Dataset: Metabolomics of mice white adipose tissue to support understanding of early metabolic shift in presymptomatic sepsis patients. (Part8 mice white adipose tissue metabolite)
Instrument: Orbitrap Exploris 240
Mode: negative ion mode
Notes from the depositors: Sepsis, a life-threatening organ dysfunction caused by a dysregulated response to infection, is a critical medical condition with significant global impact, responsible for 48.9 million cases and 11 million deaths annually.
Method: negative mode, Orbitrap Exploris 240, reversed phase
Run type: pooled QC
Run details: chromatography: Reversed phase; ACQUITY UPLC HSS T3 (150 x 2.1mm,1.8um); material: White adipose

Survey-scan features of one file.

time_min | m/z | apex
7.79 | 102.934 | 7.8e4
7.79 | 462.888 | 4.8e4
7.80 | 449.952 | 2.0e5
7.80 | 451.949 | 8.7e4
7.80 | 104.929 | 3.7e4
7.81 | 123.902 | 1.5e5
7.81 | 193.087 | 8.6e4
7.81 | 556.764 | 6.2e4
7.81 | 498.785 | 3.2e4
7.82 | 608.809 | 1.3e5
7.82 | 316.948 | 9.5e4
7.82 | 214.926 | 3.4e4
7.82 | 184.890 | 3.3e4
7.83 | 484.915 | 1.7e5
7.83 | 321.982 | 1.6e5
7.83 | 386.931 | 1.5e5
7.83 | 338.984 | 1.1e5
7.83 | 594.217 | 1.0e5
7.83 | 328.956 | 9.7e4
7.83 | 223.028 | 5.5e4
7.83 | 530.792 | 5.3e4
7.83 | 624.707 | 5.3e4
7.83 | 198.932 | 4.9e4
7.83 | 608.735 | 3.7e4
7.83 | 481.793 | 3.2e4
7.83 | 141.936 | 3.2e4
7.84 | 239.060 | 1.2e5
7.85 | 355.158 | 3.9e4
7.85 | 403.849 | 3.8e4
7.85 | 598.780 | 3.7e4
7.85 | 256.921 | 3.3e4
7.85 | 318.872 | 3.2e4
7.86 | 304.908 | 1.1e5
7.86 | 229.144 | 1.1e5
7.86 | 610.810 | 5.9e4
7.86 | 260.917 | 4.5e4
7.88 | 474.781 | 4.4e4
7.89 | 250.884 | 4.9e4
7.89 | 793.690 | 4.3e4
7.89 | 464.880 | 3.2e4
7.90 | 470.838 | 8.0e4
7.90 | 556.792 | 3.4e4
7.91 | 462.805 | 9.4e4
7.91 | 315.182 | 9.0e4
7.91 | 622.761 | 7.1e4
7.91 | 189.858 | 7.0e4
7.92 | 459.980 | 1.5e5
7.92 | 420.251 | 1.2e5
7.92 | 462.878 | 1.1e5
7.92 | 102.934 | 1.0e5
7.92 | 676.797 | 7.0e4
7.92 | 534.781 | 6.3e4
7.92 | 530.867 | 6.0e4
7.92 | 191.932 | 5.0e4
7.92 | 756.740 | 4.2e4
7.92 | 341.179 | 4.1e4
7.92 | 669.750 | 4.1e4
7.92 | 556.817 | 4.0e4
7.92 | 517.779 | 3.9e4
7.92 | 398.887 | 3.6e4
7.92 | 483.792 | 3.6e4
7.93 | 443.949 | 1.2e5
7.93 | 396.891 | 9.0e4
7.93 | 325.907 | 4.0e4
7.94 | 219.950 | 9.8e4
7.94 | 158.939 | 5.2e4
7.94 | 106.944 | 4.6e4
7.94 | 83.931 | 4.1e4
7.94 | 274.859 | 4.1e4
7.94 | 171.947 | 3.9e4
7.94 | 385.163 | 3.3e4
7.95 | 114.949 | 3.2e4
7.96 | 143.935 | 1.3e5
7.96 | 223.901 | 1.0e5
7.96 | 724.703 | 5.8e4
7.96 | 342.854 | 5.2e4
7.96 | 241.914 | 5.1e4
7.96 | 189.940 | 4.6e4
7.96 | 103.920 | 4.4e4
7.96 | 538.826 | 3.8e4
7.96 | 312.172 | 3.6e4
7.96 | 343.893 | 3.4e4
7.96 | 302.874 | 3.4e4
7.97 | 239.067 | 1.2e5
7.97 | 418.041 | 1.2e5
7.97 | 430.067 | 7.6e4
7.97 | 294.954 | 4.8e4
7.97 | 344.864 | 3.7e4
7.97 | 143.932 | 3.6e4
7.97 | 611.717 | 3.6e4
7.98 | 592.837 | 7.0e4
7.98 | 294.869 | 4.8e4
7.98 | 309.172 | 3.2e4
8.00 | 190.888 | 5.0e4
8.00 | 207.968 | 4.9e4
8.00 | 657.749 | 4.1e4
8.00 | 131.944 | 3.5e4
8.00 | 141.868 | 3.5e4
8.00 | 89.941 | 3.2e4
8.01 | 435.206 | 7.8e4
8.01 | 197.939 | 3.3e4
8.02 | 474.835 | 1.6e5
8.02 | 195.139 | 1.1e5
8.02 | 686.752 | 9.9e4
8.02 | 223.901 | 9.8e4
8.02 | 471.837 | 7.7e4
8.02 | 151.884 | 7.5e4
8.02 | 172.893 | 5.0e4
8.02 | 147.942 | 3.4e4
8.03 | 248.922 | 4.8e4
8.03 | 416.077 | 4.7e4
8.03 | 486.974 | 4.0e4
8.03 | 380.922 | 3.8e4
8.03 | 260.902 | 3.4e4
8.03 | 678.796 | 3.3e4
8.04 | 463.967 | 1.6e5
8.04 | 573.788 | 3.2e4
8.05 | 421.956 | 1.4e5
8.05 | 194.082 | 8.7e4
8.05 | 292.869 | 6.0e4
8.05 | 327.906 | 4.0e4
8.05 | 306.859 | 3.9e4
8.05 | 266.896 | 3.8e4
8.05 | 437.222 | 3.3e4
8.06 | 243.160 | 1.8e5
8.06 | 219.950 | 8.3e4
8.06 | 353.849 | 6.4e4
8.06 | 544.818 | 4.9e4
8.06 | 104.929 | 4.5e4
8.06 | 87.925 | 4.1e4
8.06 | 519.778 | 3.8e4
8.07 | 271.929 | 8.2e4
8.07 | 318.798 | 5.5e4
8.08 | 328.827 | 1.3e5
8.08 | 203.074 | 4.1e4
8.08 | 492.195 | 4.1e4
8.09 | 601.323 | 1.0e5
8.09 | 487.994 | 9.5e4
8.09 | 435.206 | 6.3e4
8.09 | 163.978 | 4.7e4
8.09 | 355.849 | 4.1e4
8.10 | 102.934 | 8.9e4
8.10 | 145.923 | 7.4e4
8.10 | 200.859 | 6.6e4
8.10 | 241.914 | 5.6e4
8.10 | 93.909 | 5.2e4
8.10 | 362.941 | 4.7e4
8.10 | 511.827 | 4.6e4
8.10 | 174.951 | 3.8e4
8.10 | 147.939 | 3.8e4
8.12 | 334.010 | 2.0e5
8.12 | 344.038 | 1.8e5
8.12 | 362.049 | 1.6e5
8.12 | 382.012 | 1.2e5
8.12 | 369.986 | 8.0e4
8.12 | 403.022 | 6.9e4
8.12 | 336.007 | 6.3e4
8.12 | 359.031 | 5.9e4
8.12 | 458.862 | 5.8e4
8.12 | 325.997 | 5.3e4
8.12 | 358.841 | 4.9e4
8.12 | 496.790 | 4.7e4
8.12 | 480.811 | 4.1e4
8.12 | 130.984 | 3.4e4
8.13 | 620.764 | 1.3e5
8.13 | 227.165 | 1.2e5
8.13 | 340.854 | 1.1e5
8.13 | 338.022 | 1.1e5
8.13 | 394.085 | 7.7e4
8.13 | 478.777 | 5.7e4
8.13 | 404.114 | 5.4e4
8.13 | 418.093 | 5.2e4
8.13 | 778.711 | 3.6e4
8.14 | 457.311 | 1.2e5
8.14 | 556.228 | 7.4e4
8.14 | 172.909 | 4.4e4
8.14 | 414.851 | 3.4e4
8.14 | 385.163 | 3.2e4
8.15 | 165.933 | 5.1e4
8.15 | 321.872 | 5.0e4
8.15 | 237.930 | 4.8e4
8.15 | 346.863 | 4.6e4
8.15 | 514.894 | 4.5e4
8.15 | 692.744 | 3.3e4
8.16 | 554.720 | 7.4e4
8.16 | 380.922 | 3.4e4
8.16 | 654.805 | 3.3e4
8.17 | 219.845 | 5.1e4
8.17 | 204.897 | 3.8e4
8.17 | 221.842 | 3.7e4
8.17 | 608.736 | 3.5e4
8.17 | 158.939 | 3.4e4
8.18 | 223.901 | 9.8e4
8.18 | 431.184 | 5.1e4
8.18 | 573.789 | 3.4e4
8.19 | 253.919 | 1.7e5
8.19 | 542.822 | 9.8e4
8.19 | 102.933 | 8.9e4
8.19 | 226.900 | 8.1e4
8.19 | 219.951 | 8.0e4
8.19 | 222.950 | 7.9e4
8.19 | 297.827 | 7.6e4
8.19 | 393.894 | 5.0e4
8.19 | 238.858 | 4.9e4
8.19 | 426.829 | 4.3e4
8.19 | 188.888 | 3.6e4
8.20 | 210.867 | 5.9e4
8.20 | 508.874 | 4.7e4
8.20 | 305.860 | 4.6e4
8.20 | 162.934 | 3.3e4
8.20 | 156.895 | 3.3e4
8.21 | 688.752 | 7.1e4
8.21 | 297.925 | 4.0e4
8.21 | 507.876 | 3.2e4
8.22 | 149.887 | 2.0e5
8.22 | 624.755 | 5.4e4
8.22 | 486.786 | 5.1e4
8.22 | 325.907 | 3.9e4
8.22 | 242.082 | 3.8e4
8.22 | 452.923 | 3.5e4
8.22 | 124.891 | 3.2e4
8.24 | 245.887 | 7.8e4
8.24 | 417.849 | 4.0e4
8.24 | 160.976 | 3.9e4
8.24 | 348.839 | 3.8e4
8.24 | 330.827 | 3.6e4
8.25 | 276.874 | 5.0e4
8.25 | 505.801 | 4.0e4
8.25 | 295.138 | 3.8e4
8.26 | 328.904 | 8.2e4
8.26 | 226.966 | 7.7e4
8.26 | 622.707 | 6.7e4
8.26 | 390.872 | 3.9e4
8.26 | 451.808 | 3.3e4
8.27 | 119.908 | 2.1e5
8.27 | 293.885 | 1.1e5
8.27 | 520.269 | 1.0e5
8.27 | 209.923 | 7.4e4
8.27 | 586.817 | 5.9e4
8.27 | 747.692 | 5.8e4
8.27 | 384.935 | 5.7e4
8.27 | 439.888 | 5.6e4
8.27 | 165.894 | 5.3e4
8.27 | 147.947 | 4.6e4
8.27 | 326.188 | 4.4e4
8.27 | 121.923 | 3.8e4
8.27 | 171.947 | 3.6e4
8.27 | 174.951 | 3.3e4
8.27 | 612.807 | 3.3e4
8.28 | 143.935 | 1.5e5
8.28 | 352.853 | 1.2e5
8.28 | 444.022 | 1.2e5
8.28 | 502.009 | 9.7e4
8.28 | 472.976 | 9.0e4
8.28 | 533.774 | 8.7e4
8.28 | 375.843 | 6.8e4
8.28 | 175.962 | 4.7e4
8.28 | 256.921 | 3.9e4
8.28 | 744.784 | 3.4e4
8.29 | 482.790 | 1.6e5
8.29 | 220.896 | 8.9e4
8.29 | 548.798 | 7.3e4
8.29 | 476.831 | 6.3e4
8.29 | 453.787 | 6.2e4
8.29 | 207.976 | 6.1e4
8.29 | 523.775 | 5.6e4
8.29 | 524.775 | 5.2e4
8.29 | 738.767 | 4.9e4
8.29 | 402.867 | 3.9e4
8.29 | 271.874 | 3.7e4
8.29 | 468.816 | 3.2e4
8.30 | 349.836 | 1.9e5
8.30 | 236.929 | 1.3e5
8.30 | 494.790 | 9.5e4
8.30 | 484.790 | 9.2e4
8.30 | 526.851 | 5.2e4
8.30 | 147.942 | 4.5e4
8.30 | 343.893 | 4.3e4
8.30 | 422.231 | 4.0e4
8.30 | 538.826 | 3.4e4
8.31 | 219.863 | 1.5e5
8.31 | 473.836 | 8.8e4
8.31 | 257.176 | 7.0e4
8.31 | 155.897 | 5.3e4
8.31 | 160.893 | 4.3e4
8.31 | 314.848 | 3.9e4
8.31 | 690.694 | 3.8e4
8.31 | 405.849 | 3.3e4
8.32 | 325.833 | 6.6e4
8.32 | 484.834 | 5.2e4
8.32 | 237.931 | 4.4e4
8.32 | 180.919 | 3.3e4
8.33 | 102.934 | 8.8e4
8.33 | 131.951 | 8.5e4
8.33 | 257.919 | 4.1e4
8.33 | 616.769 | 4.1e4
8.33 | 165.844 | 3.7e4
8.33 | 141.936 | 3.6e4
8.33 | 576.862 | 3.5e4
8.35 | 511.793 | 6.9e4
8.35 | 112.988 | 4.5e4
8.35 | 224.909 | 4.3e4
8.35 | 343.213 | 3.7e4
8.36 | 133.907 | 1.5e5
8.36 | 275.906 | 7.5e4
8.36 | 617.768 | 4.2e4
8.36 | 497.850 | 3.9e4
8.37 | 792.690 | 1.0e5
8.37 | 324.835 | 5.3e4
8.37 | 161.894 | 4.9e4
8.37 | 184.856 | 4.1e4
8.37 | 538.801 | 3.4e4
8.38 | 534.805 | 1.4e5
8.38 | 223.901 | 1.1e5
8.38 | 205.014 | 7.3e4
8.38 | 452.923 | 3.3e4
8.39 | 197.890 | 1.5e5
8.39 | 443.831 | 1.1e5
8.39 | 670.780 | 7.9e4
8.39 | 281.902 | 7.7e4
8.39 | 180.905 | 7.2e4
8.39 | 206.855 | 4.8e4
8.39 | 133.904 | 3.8e4
8.40 | 123.878 | 9.4e4
8.40 | 672.780 | 4.6e4
8.41 | 602.792 | 1.1e5
8.41 | 488.829 | 7.1e4
8.41 | 175.910 | 5.4e4
8.41 | 608.735 | 4.2e4
8.41 | 312.172 | 3.7e4
8.42 | 136.902 | 6.5e4
8.42 | 525.808 | 6.1e4
8.42 | 197.902 | 4.9e4
8.42 | 159.887 | 3.4e4
8.43 | 328.213 | 1.9e5
8.43 | 214.867 | 1.3e5
8.43 | 186.904 | 1.1e5
8.43 | 286.051 | 9.0e4
8.43 | 228.908 | 7.1e4
8.43 | 205.883 | 5.1e4
8.43 | 464.803 | 4.9e4
8.43 | 83.931 | 4.7e4
8.43 | 766.695 | 4.2e4
8.43 | 182.902 | 3.3e4
8.43 | 186.934 | 3.2e4
8.43 | 384.874 | 3.2e4
8.44 | 619.767 | 5.6e4
8.44 | 172.894 | 5.1e4
8.44 | 214.926 | 4.2e4
8.44 | 557.813 | 3.3e4
8.45 | 183.848 | 1.9e5
8.45 | 182.897 | 1.6e5
8.45 | 388.874 | 1.4e5
8.47 | 141.913 | 5.2e4
8.47 | 302.912 | 5.1e4
8.47 | 536.805 | 5.1e4
8.47 | 660.824 | 5.1e4
8.47 | 511.828 | 4.9e4
8.47 | 541.824 | 4.4e4
8.47 | 171.886 | 4.3e4
8.47 | 176.949 | 3.4e4
8.47 | 386.859 | 3.3e4
8.48 | 299.234 | 1.1e5
8.48 | 371.901 | 9.6e4
8.48 | 316.875 | 8.5e4
8.48 | 221.842 | 4.1e4
8.48 | 256.868 | 4.0e4
8.48 | 324.908 | 3.4e4
8.48 | 860.677 | 3.4e4
8.49 | 204.018 | 5.7e4
8.49 | 604.792 | 5.3e4
8.50 | 387.286 | 1.0e5
8.50 | 219.951 | 9.3e4
8.50 | 654.806 | 4.1e4
8.50 | 263.866 | 3.8e4
8.50 | 218.952 | 3.3e4
8.51 | 91.912 | 1.5e5
8.51 | 116.929 | 1.5e5
8.51 | 228.846 | 1.5e5
8.51 | 161.850 | 1.2e5
8.51 | 163.847 | 1.2e5
8.51 | 213.873 | 8.8e4
8.51 | 233.861 | 8.8e4
8.51 | 174.908 | 7.6e4
8.51 | 247.902 | 7.5e4
8.51 | 216.864 | 6.7e4
8.51 | 199.900 | 6.1e4
8.51 | 146.931 | 6.0e4
8.51 | 436.132 | 5.2e4
8.51 | 174.926 | 5.1e4
8.51 | 269.877 | 5.0e4
8.51 | 171.879 | 4.7e4
8.51 | 147.947 | 4.6e4
8.51 | 306.908 | 3.9e4
8.51 | 480.811 | 3.5e4
8.52 | 123.902 | 2.1e5
8.52 | 350.125 | 1.8e5
8.52 | 517.968 | 1.7e5
8.52 | 456.861 | 1.5e5
8.52 | 185.845 | 1.2e5
